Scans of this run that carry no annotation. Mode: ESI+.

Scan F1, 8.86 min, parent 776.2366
      m/z      相対強度
-------------------
 149.0238       168
 184.8681       149
 207.0123       147
 223.0467       143
 225.0318        99
 250.9531       132
 265.0059       195
 266.9863       281
 267.9843        99
 281.0385       197
 282.0348       183
 283.0344       151
 285.1141       101
 342.0117       128
 343.0070       145
 355.0598       909
 356.0626       342
 359.0161       151
 371.0927       999
 372.1051       136
 373.0932       141
 445.1210       191
 446.1141       191
 503.1014       206
 521.1307       139
 663.4130       107
 773.0308       113
 773.4962        97

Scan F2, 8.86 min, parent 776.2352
      m/z      相対強度
-------------------
 167.0359       119
 207.0112       147
 223.0478       156
 225.0205       184
 266.9835       334
 268.9792       110
 281.0384       117
 282.0507       145
 284.9993       344
 297.0674       106
 298.0679       115
 299.0540       211
 341.0100       237
 342.0026       162
 355.0602       739
 356.0601       268
 357.0581       129
 359.0220       172
 371.0925       999
 372.0963       323
 373.0844       117
 429.0814       129
 445.1165       487
 446.1196       190
 503.1001       115
 504.1041       149
 609.3223       110
 773.4244       180

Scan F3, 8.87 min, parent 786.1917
      m/z      相対強度
-------------------
 123.0156        31
 137.0358        29
 163.8839        26
 194.9822        76
 195.0904        34
 196.9939        33
 209.0704        33
 239.1053        32
 239.8873        27
 284.8081        38
 302.9382        29
 321.2549        27
 340.9248        37
 352.7925        27
 365.2170        29
 385.1786        32
 393.1782        27
 473.1767        26
 508.7737        31
 541.9049        26
 652.6807        38
 700.9432        33
 738.5135        26
 739.0493        28
 782.1891       516
 783.1868       999
 784.1927       670
 786.1830        69

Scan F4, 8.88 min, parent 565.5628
      m/z      相対強度
-------------------
 107.9400       170
 109.0762       157
 111.0906       157
 134.9763       179
 147.0557       157
 205.0224       166
 255.0780       227
 278.1001       170
 281.2993       236
 282.2674       999
 295.1364       161
 299.2896       292
 304.7771       174
 310.3022       742
 311.3051       593
 323.1847       157
 336.9758       201
 353.7898       183
 374.2242       157
 381.1322       192
 400.1938       157
 405.1954       188
 511.2461       161
 562.3098       192
 563.2228       183
 563.2954       157
 563.3832       231
 563.4241       236

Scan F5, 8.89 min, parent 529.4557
      m/z      相対強度
-------------------
 124.0602        84
 129.0664        78
 179.0855        97
 184.8737        82
 190.8839       300
 206.8748       130
 208.0859        88
 211.0493        88
 233.0585        84
 242.8318        80
 262.9189       103
 264.8354       111
 284.9721        84
 300.2179        82
 319.1186       118
 361.1176        80
 364.7809        88
 369.1650       132
 397.9630        88
 450.9514        82
 462.7116        82
 508.4104        97
 526.2881       147
 527.2397       109
 527.3134        82
 527.3840        92
 527.4436       157
 529.4556       999

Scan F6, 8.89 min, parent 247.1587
      m/z      相対強度
-------------------
  80.9175        23
  83.0326        21
 124.0623       999
 125.0633        64
 148.0655       105
 149.0717        24

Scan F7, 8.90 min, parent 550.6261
      m/z      相対強度
-------------------
  80.9179        61
  87.9909        30
 123.0232        19
 126.0005        24
 132.9412        24
 165.1453        22
 209.0646        20
 225.1774        23
 239.0861        19
 261.9359        19
 279.1081        27
 279.1495        23
 281.0378        24
 298.3379        51
 299.3330        24
 301.2004        20
 305.1577        23
 322.2682        20
 381.2384        22
 400.7224        26
 462.1288        20
 490.0500        24
 504.4223        20
 547.2628        22
 547.3253        22
 547.4819        22
 548.4318        30
 550.6274       999

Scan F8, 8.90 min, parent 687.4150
      m/z      相対強度
-------------------
 151.0500        71
 153.0259        64
 165.0017        62
 181.0620        62
 193.0649        80
 195.0840       135
 211.0791        86
 223.0462       108
 233.1021        78
 237.0888        86
 252.1178        87
 264.0603        77
 284.7984        75
 286.7906        77
 291.8686        80
 315.0405        71
 371.0788        80
 378.9570        77
 383.1914        66
 401.1804        73
 488.8337        73
 521.2333        82
 527.4717        95
 573.1419        77
 646.9595        77
 684.6420       106
 685.4415       408
 687.4153       999

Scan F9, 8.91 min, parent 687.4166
      m/z      相対強度
-------------------
 102.9831        54
 123.0156        85
 197.0860        42
 242.8441        44
 255.1456        53
 311.1182        41
 319.1959        39
 320.0166        44
 339.1453        67
 342.1847        53
 353.2613        42
 362.3242        44
 372.1828        50
 425.1830        45
 431.3564        51
 465.2710        47
 470.2332        43
 485.2542        42
 521.3997        44
 536.2447        46
 629.5093        50
 682.7511        51
 684.3380        68
 684.4531        65
 685.3683        41
 685.4283       184
 685.5605        53
 687.4199       999

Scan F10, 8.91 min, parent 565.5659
      m/z      相対強度
-------------------
  80.9179       263
 125.0337       131
 137.0737       135
 140.8826       105
 179.0490       240
 242.8400       125
 252.1095       155
 268.9969       112
 281.2812       250
 282.2656       999
 283.2673       375
 305.1930       135
 309.3059       118
 310.2994       789
 311.2960       302
 327.3216       168
 331.0545       115
 345.1542       125
 360.2045       108
 363.4402       128
 383.1967       158
 411.9889       108
 449.2007       108
 507.2377       112
 551.2312       128
 563.2371       118
 563.3461       181
 565.5616       506

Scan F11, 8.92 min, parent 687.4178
      m/z      相対強度
-------------------
  80.9166       110
 117.0668        53
 165.0696        44
 190.8833        53
 191.1597        55
 195.0855        65
 216.8951        45
 242.1525        50
 251.0745        56
 283.0977        44
 295.0939        80
 295.1411        45
 356.1195        44
 423.0180        52
 431.7809        50
 441.0001        44
 469.2856        60
 472.7060        54
 484.7107        43
 517.2472        48
 517.9733        49
 518.9626        49
 619.4034        59
 641.5184        48
 684.5072        49
 685.4368       232
 685.5270        96
 687.4181       999

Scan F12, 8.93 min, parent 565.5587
      m/z      相対強度
-------------------
 121.0779        92
 163.0519        94
 164.0571        97
 181.0692        89
 186.9510        92
 191.0226        99
 193.0648       125
 195.0837        89
 197.0625        97
 202.8392        89
 221.0978       173
 248.0871        92
 254.2747       120
 269.1200        99
 282.2688       633
 283.2729       115
 298.3312        94
 299.2984        89
 301.1131        92
 309.3211       377
 310.2997       999
 311.3026       374
 315.1369        92
 316.1288        89
 317.9382       105
 328.3318       120
 349.2018        89
 400.7451       133

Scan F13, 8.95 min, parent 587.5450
      m/z      相対強度
-------------------
 113.0358        70
 123.0191        58
 141.0720        62
 158.9355        59
 165.0557        62
 181.0582        61
 193.0689        69
 202.0021        59
 207.0785        58
 226.0566        62
 251.0746        61
 252.8766        80
 267.1742        62
 272.1101        64
 281.1232       101
 284.0444        62
 285.1146        83
 332.2219        70
 339.1708        70
 360.9997        67
 397.1754        66
 470.3377        64
 471.3528        93
 511.3135        64
 583.3194        66
 585.2783        75
 585.4529       102
 587.5522       999

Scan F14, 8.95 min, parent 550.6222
      m/z      相対強度
-------------------
 113.0319        12
 124.9972        16
 142.9183        15
 146.0052        15
 173.0321        15
 181.0632        25
 205.0258        15
 211.0800        13
 251.0759        15
 264.1865        13
 267.1087        12
 267.1382        20
 270.1211        12
 277.1023        14
 296.3136        16
 298.3339        99
 299.3386        24
 307.2195        14
 337.1515        14
 375.1361        13
 383.1539        18
 383.2244        14
 418.7321        12
 520.5121        14
 547.4026        15
 547.5125        17
 548.3901        24
 550.6284       999

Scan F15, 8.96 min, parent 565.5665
      m/z      相対強度
-------------------
 156.9625        83
 207.0794        85
 216.9092       121
 262.0519        90
 267.1091       125
 281.2778       137
 282.2615       466
 283.2658       287
 287.3002        92
 298.3290       107
 299.2903       320
 310.2968       574
 311.3029       197
 314.3046        85
 321.1585        92
 327.3268       164
 361.1690       103
 378.8068        85
 400.7235        87
 402.7257       141
 425.1412        94
 451.2187        87
 464.2317        85
 505.3947        99
 563.3063        94
 563.3611       112
 563.4581       105
 565.5663       999

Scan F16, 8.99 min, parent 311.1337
      m/z      相対強度
-------------------
  79.9922       112
  81.0245       118
  85.0710       147
  93.0413       118
 107.0575       115
 121.0385       130
 121.0741       174
 123.0176       189
 124.9970       203
 137.0343       115
 163.1246       115
 167.0848       121
 172.9662       127
 177.1407       233
 179.0858       127
 181.0651       253
 183.0433       189
 194.1342       136
 197.0620       339
 223.0894       141
 242.8258       109
 255.1124       162
 267.0335       118
 293.2737       147
 294.0857       130
 309.1227       410
 309.1524       256
 311.1336       999

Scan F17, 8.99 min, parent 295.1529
      m/z      相対強度
-------------------
  90.9455       458
 123.0126       240
 123.0568       270
 124.0589       173
 124.9970       240
 137.1023       255
 142.0367       270
 179.0523       203
 181.0610       195
 191.0885       300
 195.0834       346
 195.1205       188
 205.1402       240
 209.0805       270
 221.1031       766
 222.1020       233
 223.0878       323
 226.9478       436
 237.0946       864
 254.2666       593
 255.2758       270
 261.2052       248
 263.0825       158
 279.0652       210
 279.0964       240
 293.1248       999
 293.1591       826
 293.1974       496

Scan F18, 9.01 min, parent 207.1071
      m/z      相対強度
-------------------
  80.9146       125
  82.0326        40
  83.0297       159
 124.0594        62
 148.0639       371
 149.0375        61
 150.0418        50
 165.0946       711
 166.0772       120
 189.0734        65
 191.2464        67
 207.1070       999

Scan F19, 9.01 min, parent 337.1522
      m/z      相対強度
-------------------
  81.0381       212
  83.0561       115
  85.0707       195
  93.0418       218
  95.0562       189
  97.0739       124
 109.0735       138
 111.0523       103
 111.0886       101
 114.0643       257
 125.0717       251
 128.0832       111
 135.0942       222
 139.0877        97
 149.1106       105
 156.1163       282
 163.1271       132
 184.1530       172
 193.0638        89
 198.1620        92
 212.1835       131
 251.1038        88
 268.2503       314
 296.3156        87
 303.2971       272
 321.3031       999
 322.3156       173
 337.1538       207

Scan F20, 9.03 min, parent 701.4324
      m/z      相対強度
-------------------
  99.0121        91
 123.0211       213
 145.0018        80
 148.0634        89
 153.0302        80
 175.9829        94
 192.9848       114
 260.9178        87
 265.0867       126
 283.1437       110
 283.2434        89
 329.1906        98
 344.7606        91
 400.6909        91
 404.1927        85
 408.7361        96
 410.1716        80
 437.1899        85
 450.4056        85
 451.7126        91
 468.2307        82
 472.2119       101
 522.2865        85
 620.0007        85
 627.3740        94
 642.8475        82
 699.3326       126
 701.4367       999

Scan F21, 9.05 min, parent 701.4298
      m/z      相対強度
-------------------
 196.8543        61
 219.0138        49
 225.8727        52
 237.0540        62
 238.0929        46
 253.1390        60
 263.1104        60
 277.9289        61
 283.0417        46
 284.9785        70
 287.0814        65
 295.1006        52
 297.0731        70
 304.1361        58
 307.1010        56
 343.2013        46
 355.0627        56
 363.1608        52
 378.8521        48
 391.1397        46
 392.2545        62
 498.1654        65
 538.8387        46
 607.0546        57
 625.3942        46
 698.3396        46
 699.3583        61
 701.4294       999

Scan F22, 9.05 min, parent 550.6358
      m/z      相対強度
-------------------
  93.0421       215
  99.0160       140
 114.0512       169
 137.0355       178
 181.0675       153
 193.0629       144
 203.1658       165
 203.2469       132
 209.0644       173
 264.8404       144
 267.1626       140
 284.8054       128
 291.1573       161
 295.1025       128
 298.3335       999
 303.0791       144
 315.1796       136
 323.1656       190
 324.1456       132
 325.0369       173
 325.1603       140
 333.1333       178
 385.2336       140
 411.2010       136
 425.2045       153
 489.4257       161
 547.3682       285
 548.3621       169

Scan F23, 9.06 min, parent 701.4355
      m/z      相対強度
-------------------
  95.0584        67
 137.0750        62
 140.0485        66
 165.0295        62
 184.8707        88
 205.1111        78
 208.1149        83
 209.0693        89
 273.0766        71
 273.2188        67
 282.8092        69
 341.1514        61
 366.8069        78
 367.1775        62
 389.1569        71
 396.9581        79
 420.0482        67
 420.7110        62
 456.9829        83
 471.3381        74
 483.7387        69
 589.0833        62
 633.6608        64
 639.1373        66
 699.3241        81
 699.5140       120
 699.6021        86
 701.4283       999

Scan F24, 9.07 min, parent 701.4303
      m/z      相対強度
-------------------
 115.0508        56
 123.0166        52
 123.0905        63
 124.0628        61
 145.0136        55
 206.8735        62
 251.1139        52
 293.0829        82
 293.1200        55
 313.1234        59
 329.1477        79
 353.1433        80
 361.1979        56
 367.1260        52
 421.1383        65
 441.9680        59
 471.8617        59
 476.0651        56
 482.9323        73
 505.3500        63
 610.1874        56
 625.5158        56
 665.2063        53
 683.4719        58
 698.4099        53
 699.4462        66
 699.6380        53
 701.4343       999

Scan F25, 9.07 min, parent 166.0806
      m/z      相対強度
-------------------
  82.9201       123
  83.0346       119
  84.0326       145
 107.0319        61
 120.0197       103
 124.0618       999
 125.0179       111
 125.0482       505
 140.0504       126

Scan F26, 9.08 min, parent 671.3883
      m/z      相対強度
-------------------
  82.9102       103
 123.0179       108
 124.0629       103
 127.1491        95
 140.0395        97
 167.0467       137
 189.0968       103
 196.8515       105
 206.8803        97
 233.9076       105
 251.0751        95
 276.8705       118
 283.8318       131
 288.8060       208
 295.0587       113
 335.0081       129
 343.1855       113
 359.1609       139
 385.1809       326
 386.9926       103
 425.2157       158
 443.2196       150
 446.7253       139
 477.3499       108
 553.2623       124
 668.2750       105
 669.4496       124
 671.3843       999

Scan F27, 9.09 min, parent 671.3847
      m/z      相対強度
-------------------
  93.8645        51
 124.9945        51
 125.0330        51
 146.9794        49
 178.1037        71
 183.0541        49
 185.0614        69
 235.0792        77
 240.0807        82
 256.8080        50
 269.1313        69
 311.1102        78
 323.1375        59
 333.1596        50
 336.9915        67
 342.1422        94
 352.7930        62
 458.7840        50
 462.9207        57
 464.9337        50
 545.6714        54
 551.1977        51
 669.3295        91
 669.3709       158
 669.4908        50
 669.5393        54
 669.6392        68
 671.3812       999

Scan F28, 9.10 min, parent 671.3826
      m/z      相対強度
-------------------
  80.9193        47
 107.9452        42
 128.9476        35
 137.1054        46
 165.9120        34
 179.0510        78
 208.0469        40
 224.0814        34
 233.0956        39
 243.0527        42
 324.1442        39
 334.8448        41
 335.8250        34
 337.0325        36
 365.0309        49
 369.1941        50
 381.1769        57
 385.1934        35
 396.9136        45
 403.1324        39
 428.0670        36
 441.1783        35
 473.8743        38
 556.4081        34
 635.6708        72
 655.3547        39
 668.3358        40
 671.3871       999

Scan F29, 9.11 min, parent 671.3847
      m/z      相対強度
-------------------
  80.9170       178
 133.0823        74
 158.9456        85
 165.0338       107
 207.1196        67
 224.0830       104
 257.1142        69
 299.1293        82
 315.1749        67
 335.2071        71
 341.9728        71
 351.1775        71
 363.2412        82
 385.1349        93
 391.1456        74
 427.2987        67
 429.0833        78
 431.3474        96
 431.9458       104
 465.0259        84
 525.4548        82
 529.1876        67
 617.3173        82
 632.3636        67
 668.5317        67
 669.2957        73
 669.3469        85
 671.3864       999

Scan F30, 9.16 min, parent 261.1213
      m/z      相対強度
-------------------
  90.9493       999
 115.0287       800
 180.8505       913
 190.0921       514
 192.8522       971
 205.0283       999
 206.0976       571
 214.1339       599
 220.1514       771
 246.1046       913

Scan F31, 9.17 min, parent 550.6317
      m/z      相対強度
-------------------
 122.0695        16
 137.0319        15
 151.1224        24
 165.1033        15
 217.0276        17
 235.1141        17
 253.1228        22
 267.0694        16
 268.8252        13
 278.9068        20
 298.3355        61
 299.3326        14
 307.1440        25
 319.0807        15
 342.7651        13
 361.2515        27
 383.2358        14
 384.1653        14
 406.1921        15
 436.2898        15
 470.9928        17
 506.9999        16
 535.4993        14
 547.3731        17
 547.4023        17
 548.3295        18
 548.6265        32
 550.6278       999

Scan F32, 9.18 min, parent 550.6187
      m/z      相対強度
-------------------
 123.0212       241
 137.0362       293
 148.8149       188
 165.0638       204
 186.8692       204
 191.0831       256
 201.1098       194
 249.0951       230
 263.1146       235
 272.9575       188
 279.1923       282
 287.0780       194
 297.1134       188
 298.3352       999
 299.3427       188
 307.1513       267
 314.0919       188
 323.1447       194
 344.9544       209
 387.1718       194
 463.2294       194
 503.3586       204
 510.4144       214
 513.4031       330
 532.4908       241
 547.4321       444
 548.5127       439
 548.5960       246

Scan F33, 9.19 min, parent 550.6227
      m/z      相対強度
-------------------
  80.9169        11
 192.9934        12
 200.8469        12
 207.0155        13
 210.0719        11
 215.0967        11
 221.1011        12
 233.0903        11
 255.1070        20
 276.2201        13
 278.1521        15
 283.1383        13
 298.3358        59
 315.2268        11
 322.1443        11
 333.8026        15
 349.1607        15
 376.2047        13
 383.2095        11
 386.7797        11
 412.9494        11
 413.3679        15
 421.2176        14
 471.1664        12
 533.4141        11
 548.0726        13
 548.3923        19
 550.6255       999

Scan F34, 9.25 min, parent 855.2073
      m/z      相対強度
-------------------
  80.9177        42
 123.0148        46
 219.0412        37
 247.1259        38
 250.0994        36
 265.0086        36
 268.9892        84
 299.0491        52
 301.1898        47
 341.0091        47
 342.0225        36
 343.2144        46
 355.0637        38
 356.0707        57
 371.0919        60
 372.0996        51
 373.0925        81
 429.2207        38
 445.1119        60
 447.0852        36
 521.1095        36
 755.7603        37
 781.6478        37
 821.0444        40
 851.4416        38
 852.2895        38
 853.4392        97
 855.2098       999

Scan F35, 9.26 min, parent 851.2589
      m/z      相対強度
-------------------
 207.0162       228
 223.0527       385
 224.0489       184
 224.8673       154
 266.9863       377
 267.9814       198
 281.0350       157
 283.0329       209
 284.9995       212
 297.0720       228
 298.0698       198
 299.0497       350
 341.0087       388
 355.0616       999
 356.0580       382
 357.0586       256
 358.0517       193
 359.0178       333
 371.0930       806
 372.0935       201
 373.0976       165
 389.1081       212
 429.0884       179
 445.1251       239
 446.1246       410
 459.2119       154
 801.1835       154
 815.2365       187

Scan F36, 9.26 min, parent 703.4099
      m/z      相対強度
-------------------
  80.9161       131
 136.9948       117
 178.0715       109
 203.0117       201
 203.1039       109
 208.8778       109
 221.1015       109
 247.1470       117
 299.0537       117
 305.1953       109
 321.2225       117
 351.1251       134
 379.1782       112
 396.2068       112
 435.9887       117
 439.2172       145
 475.2178       117
 645.3650       131
 657.3705       109
 671.3857       999
 672.3916       338
 673.3934       176
 685.4023       140
 700.9849       123
 701.3351       156
 701.4266       151
 701.6423       159
 703.4085       815

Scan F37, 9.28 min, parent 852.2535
      m/z      相対強度
-------------------
 113.0311       163
 147.0424       282
 149.0244       182
 167.0391       156
 181.0653       175
 190.9822       171
 197.9151       182
 211.0388       149
 223.0505       219
 280.1201       163
 281.0353       260
 283.0971       163
 295.1296       175
 324.9910       197
 326.9679       197
 341.0040       193
 355.0562       999
 356.0551       360
 357.0569       189
 371.0902       523
 372.1100       553
 373.1003       219
 427.2239       171
 445.1090       197
 446.1202       371
 763.3132       204
 829.9837       152
 850.2366       189

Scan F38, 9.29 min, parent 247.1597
      m/z      相対強度
-------------------
  80.9165        38
  83.0297        29
 107.0325        25
 124.0618       999
 125.0626       128
 148.0664        39
 149.0684        27
 165.0935        41
 189.0982        28
 206.1271        54

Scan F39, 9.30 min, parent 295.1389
      m/z      相対強度
-------------------
  81.0363       126
  90.9435       101
 111.0507       101
 111.0887       107
 123.0163       148
 133.0798       145
 158.9451       129
 159.0952       154
 177.0718       110
 193.1080       116
 195.0838       135
 207.0808       116
 209.0619       113
 210.9781       101
 221.0926       119
 223.0742       220
 233.0603       104
 234.1052       157
 234.1305       104
 237.0547       107
 237.0963       229
 249.1071       110
 253.0858       151
 256.2516       101
 283.0228       101
 293.1279       251
 293.2331       113
 295.1404       999

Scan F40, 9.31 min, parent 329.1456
      m/z      相対強度
-------------------
  79.9942       150
  81.0397       126
 123.0171        86
 137.0317       355
 142.0627       110
 158.0857        83
 158.9415       107
 159.9478       147
 184.8663        92
 196.0846       101
 197.0658        80
 210.0676        89
 223.0727        98
 237.1321       113
 253.1237       101
 255.1055        89
 255.3219        80
 257.0571        86
 269.1086       101
 271.1041       129
 272.1078       101
 286.0653       110
 288.9375       141
 327.1343       178
 327.2040       165
 327.2334        98
 327.3445       120
 329.1489       999

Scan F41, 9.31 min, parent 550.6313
      m/z      相対強度
-------------------
 123.0179        16
 123.0590        13
 172.9602        12
 188.0105        15
 216.9069        20
 218.1102        12
 219.0111        13
 225.0833        14
 227.0717        14
 231.0151        23
 242.8111        14
 249.0948        20
 267.1099        23
 268.9948        15
 298.3356       128
 305.1217        16
 321.1162        22
 340.1297        16
 351.1720        14
 383.1530        17
 395.1844        14
 408.2144        13
 427.2376        16
 433.2846        14
 505.3592        14
 547.4411        14
 548.4711        17
 550.6280       999

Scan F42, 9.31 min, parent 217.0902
      m/z      相対強度
-------------------
  80.9169       203
  82.9138       112
  90.9468       103
 151.9166        62
 198.1674        28
 201.0267        52
 217.0889       999

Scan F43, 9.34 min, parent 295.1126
      m/z      相対強度
-------------------
  79.0221       258
  81.0404       258
  82.9163       284
  85.0706       291
  86.0631       284
  90.9461       324
 107.0641       245
 119.0656       251
 121.0368       318
 123.0145       298
 158.9421       232
 177.0007       278
 177.0673       311
 179.0478       397
 179.0849       298
 184.1453       205
 213.9288       232
 221.0973       833
 222.0988       258
 223.0846       655
 237.0925       787
 250.1301       212
 254.2690       258
 255.0609       238
 277.1981       265
 293.1269       999
 293.1656       675
 293.1999       615

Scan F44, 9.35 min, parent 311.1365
      m/z      相対強度
-------------------
  83.0546        66
  84.0605        77
  87.0141        66
 109.0742        69
 123.0154       194
 123.0905       100
 137.0342        61
 142.1006        83
 148.1050        70
 153.0293        66
 163.0500       103
 175.0898        86
 179.1604        66
 181.0656       105
 184.1539       132
 195.0809        81
 197.0655        63
 237.0922       152
 248.0468        70
 249.1264       124
 251.0761        86
 251.1196       110
 251.1785        63
 293.1288       110
 293.2708        99
 309.1223       354
 309.1566       141
 311.1349       999

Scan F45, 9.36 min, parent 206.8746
      m/z      相対強度
-------------------
  80.9192        93
  82.9131       125
  84.0165       113
 102.9842        49
 124.0621       569
 133.0831       107
 148.0662       549
 150.0415       102
 160.9619       102
 164.0525       107
 165.0687        78
 165.0922       999
 166.0780       430
 189.0631        78

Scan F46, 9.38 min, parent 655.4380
      m/z      相対強度
-------------------
 137.0390        41
 179.0496        93
 181.0655        84
 207.0797        48
 231.0504        46
 235.0403        44
 243.9081        40
 251.1214        43
 277.1288        48
 297.1162        48
 323.1656        46
 369.7917        43
 371.1547        48
 385.1518        42
 407.2084        45
 427.2171        48
 445.2653       215
 446.2788        82
 451.1705        48
 460.2870       356
 461.2946       119
 478.9756        48
 485.1700        40
 541.2562        58
 653.3568        87
 653.4767        45
 653.5715        53
 655.4355       999

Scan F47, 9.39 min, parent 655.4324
      m/z      相対強度
-------------------
  82.9153        44
 123.0156        38
 137.0299        48
 172.9963        41
 196.9711        30
 211.0487        37
 223.8644        30
 235.1153        62
 256.1292        29
 303.1122        33
 314.2484        31
 319.1078        30
 369.1748        47
 396.0187        31
 417.2336        52
 418.2346        43
 445.2697       340
 446.2685       185
 460.2878       391
 461.2958       100
 485.2426        43
 485.8170        39
 486.9700        37
 538.3139        33
 601.5014        30
 653.3986        53
 653.4575        48
 655.4330       999

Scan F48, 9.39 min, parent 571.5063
      m/z      相対強度
-------------------
  82.9162        93
 109.0352        75
 111.0542        75
 122.0125        95
 124.0260        75
 160.9944        74
 180.0427        81
 181.0287        87
 189.1048        93
 209.0645       106
 211.0804        87
 214.0689        74
 250.1590        75
 267.1058        68
 283.2502        85
 307.0710        70
 337.1663        85
 340.1427        70
 354.1522        70
 369.2257        70
 393.2158        68
 405.1817        89
 442.8195        79
 443.1903        68
 460.2201        72
 506.0036        68
 568.5845       110
 571.5075       999

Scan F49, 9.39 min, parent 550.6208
      m/z      相対強度
-------------------
 137.0724        25
 193.1184        18
 212.9892        17
 216.9041        23
 218.9091        32
 221.0949        35
 237.0949        27
 251.1059        20
 255.1187        20
 265.0865        20
 267.0660        16
 273.0933        18
 277.1245        25
 281.0843        27
 298.3365        96
 320.1486        19
 323.1370        43
 325.1879        21
 339.1790        16
 379.1411        16
 384.2031        16
 384.9158        17
 415.2021        17
 464.0688        17
 466.0033        30
 487.2269        17
 510.9724        16
 550.6273       999

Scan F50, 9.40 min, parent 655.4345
      m/z      相対強度
-------------------
  80.9165        29
 164.0258        21
 191.0064        27
 195.0792        35
 238.0979        22
 259.0175        22
 309.1142        21
 311.1383        29
 311.1780        24
 367.1574        21
 393.2840        23
 394.2053        30
 408.1231        25
 417.2360        32
 443.1800        23
 443.3003        22
 445.2652       259
 446.2730        61
 447.2647        38
 460.2875       181
 461.2953        66
 490.2399        23
 652.4098        23
 653.3444        42
 653.3929        26
 653.5153        27
 653.5624        26
 655.4346       999

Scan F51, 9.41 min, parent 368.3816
      m/z      相対強度
-------------------
  80.9192        96
  82.9139       138
  95.0573        98
 110.9970        50
 121.0761        93
 123.0153       117
 123.0608        64
 137.0293        74
 181.0648        65
 183.0439        55
 193.0640        74
 198.8454        63
 208.8748       102
 231.0421        50
 237.1019        68
 251.0775        49
 251.1105        49
 268.1184        63
 279.1122        49
 300.9559        49
 304.0398        60
 309.1177       112
 309.1516        79
 311.1477        81
 324.3687        65
 331.2346        49
 366.1374        70
 368.3810       999

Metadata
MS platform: maXis
Sample: run type: blank
Study: 20200205 FecalKit LCMS Evaluation
